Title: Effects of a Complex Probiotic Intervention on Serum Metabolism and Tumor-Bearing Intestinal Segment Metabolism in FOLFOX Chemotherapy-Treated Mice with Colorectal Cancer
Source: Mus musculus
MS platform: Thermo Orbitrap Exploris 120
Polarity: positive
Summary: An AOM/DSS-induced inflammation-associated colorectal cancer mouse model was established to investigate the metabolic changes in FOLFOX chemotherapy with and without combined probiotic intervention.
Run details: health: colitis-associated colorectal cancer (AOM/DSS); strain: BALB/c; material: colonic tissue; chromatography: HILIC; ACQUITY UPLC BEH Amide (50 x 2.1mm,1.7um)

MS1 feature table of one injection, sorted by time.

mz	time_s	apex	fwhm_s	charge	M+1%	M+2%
293.098	243	2.1e6	3	1	10	-
276.119	243	1.8e6	4	1	12	-
213.123	243	1.0e6	5	1	10	-
262.888	243	9.1e5	3	-	-	-
262.103	243	8.5e5	5	-	-	-
128.071	243	7.0e5	28	-	-	-
373.197	243	6.9e5	3	-	-	-
336.088	243	5.4e5	4	-	-	-
229.118	243	4.7e5	5	-	-	-
164.920	243	4.1e5	5	-	-	-
330.073	243	3.9e5	23	-	-	-
231.134	243	3.0e5	3	-	-	-
346.172	243	2.9e5	3	-	-	-
289.175	243	2.9e5	3	-	-	-
228.196	243	2.7e5	35	-	-	-
398.812	243	2.6e5	3	-	-	-
226.084	244	2.7e6	5	1	7	-
130.050	244	2.3e6	12	1	6	-
363.187	244	1.5e6	3	-	-	-
235.092	244	1.5e6	4	1	9	-
404.168	244	1.4e6	3	-	-	-
174.087	244	1.2e6	26	-	-	-
120.065	244	1.1e6	19	-	-	-
488.235	244	7.8e5	3	-	-	-
272.088	244	7.7e5	4	-	-	-
411.745	244	6.4e5	5	2	52	-
397.208	244	6.4e5	4	-	-	-
164.045	244	6.1e5	8	-	-	-
255.098	244	4.8e5	13	-	-	-
332.156	244	4.7e5	4	-	-	-
566.121	244	4.4e5	3	-	-	-
133.133	244	3.3e5	5	-	-	-
414.246	244	3.1e5	4	-	-	-
70.065	244	3.0e5	16	-	-	-
274.103	244	2.8e5	6	-	-	-
166.086	244	2.7e5	41	-	-	-
129.066	244	2.7e5	14	-	-	-
102.055	244	2.7e5	26	-	-	-
148.060	245	4.1e6	10	1	6	-
292.114	245	2.4e6	3	1	9	-
116.070	245	2.4e6	29	1	5	-
154.074	245	1.2e6	10	-	-	-
373.030	245	1.1e6	3	-	-	-
379.038	245	1.1e6	3	-	-	-
477.005	245	1.0e6	3	-	-	-
133.061	245	9.2e5	9	-	-	-
261.119	245	8.8e5	3	-	-	-
225.207	245	8.7e5	80	-	-	-
426.048	245	6.3e5	4	-	-	-
84.044	245	5.6e5	12	-	-	-
703.576	245	5.2e5	4	1	41	-
395.012	245	5.1e5	3	-	-	-
203.103	245	4.9e5	4	-	-	-
492.979	245	4.8e5	3	-	-	-
359.156	245	4.7e5	3	-	-	-
300.203	245	4.5e5	13	-	-	-
88.112	245	4.4e5	52	-	-	-
176.103	245	4.2e5	10	-	-	-
221.113	245	3.6e5	4	-	-	-
351.158	245	3.6e5	6	-	-	-
222.097	245	3.0e5	5	-	-	-
397.165	245	2.8e5	7	-	-	-
390.198	245	6.2e5	3	-	-	-
329.157	245	3.4e5	3	-	-	-
190.107	245	2.9e5	34	-	-	-
247.129	246	4.2e6	3	1	9	-
324.059	246	2.2e6	6	1	10	-
168.077	246	1.1e6	21	1	9	-
336.140	246	5.1e5	5	-	-	-
370.052	246	3.9e5	5	-	-	-
405.198	247	2.5e6	3	-	-	-
250.645	247	1.3e6	3	2	21	-
492.242	247	1.2e6	3	1	20	-
346.041	247	8.4e5	5	-	-	-
319.114	247	7.5e5	3	-	-	-
341.096	247	6.6e5	3	-	-	-
260.172	247	6.1e5	10	-	-	-
91.050	247	5.9e5	21	-	-	-
104.071	247	5.8e5	30	-	-	-
615.155	247	4.9e5	3	-	-	-
357.069	247	4.1e5	3	-	-	-
112.050	247	4.0e5	9	-	-	-
216.985	247	3.0e5	4	-	-	-
150.058	247	2.8e5	36	-	-	-
214.969	247	2.8e5	5	-	-	-
114.066	247	2.5e6	24	-	-	-
317.193	247	1.3e6	5	1	12	-
246.156	247	1.1e6	11	-	-	-
416.226	247	5.7e5	5	1	17	-
333.188	247	5.7e5	5	-	-	-
285.119	247	5.2e5	15	-	-	-
343.197	247	4.4e5	3	-	-	-
246.108	247	3.8e5	3	-	-	-
74.060	247	3.4e5	33	-	-	-
239.150	247	2.6e5	5	-	-	-
550.128	248	1.0e6	4	1	24	-
590.120	248	8.9e5	4	1	26	-
241.129	248	6.1e5	4	-	-	-
248.160	248	5.8e5	5	-	-	-
458.179	248	4.7e5	3	-	-	-
